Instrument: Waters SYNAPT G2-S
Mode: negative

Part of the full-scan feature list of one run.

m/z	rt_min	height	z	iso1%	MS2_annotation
275.023	2.19	9.0e4	-	-
247.028	2.19	5.8e4	-	-
242.997	2.19	4.2e4	-	-
181.051	2.19	3.3e4	-	-
158.082	2.19	2.7e4	-	-
163.040	2.19	1.8e4	-	-
341.087	2.19	1.2e4	-	-
304.086	2.19	1.1e4	-	-
199.098	2.19	9.1e3	-	-
277.002	2.19	8.9e3	-	-
317.088	2.19	8.0e3	-	-
215.092	2.19	7.3e3	-	-
179.035	2.19	6.7e3	-	-
213.077	2.19	6.6e3	-	-
367.066	2.19	6.3e3	-	-
379.160	2.19	6.2e3	1	16
149.061	2.19	5.9e3	-	-
417.175	2.19	5.8e3	1	19
229.017	2.19	5.6e3	-	-
135.045	2.19	5.3e3	-	-
272.023	2.19	5.1e3	-	-
289.002	2.19	4.5e3	-	-
195.066	2.19	4.4e3	-	-
401.144	2.19	3.7e3	-	-
209.045	2.19	3.5e3	-	-
333.119	2.19	3.1e3	-	-
303.145	2.19	2.7e3	-	-
415.123	2.19	2.6e3	-	-
172.992	2.27	3.4e5	-	-
245.013	2.27	1.8e5	-	-	3-(3-Hydroxyphenyl)propionic acid sulfate, C9H10O6S [M-H]-
361.150	2.27	1.7e5	-	-
203.002	2.27	4.6e4	-	-	C7H7O5S-
369.082	2.27	4.4e4	-	-
415.160	2.27	2.9e4	1	22
345.155	2.27	2.5e4	-	-
359.133	2.27	2.3e4	1	18
252.087	2.27	1.2e4	-	-
327.071	2.27	8.2e3	-	-
358.121	2.27	8.0e3	-	-
160.040	2.27	7.6e3	-	-
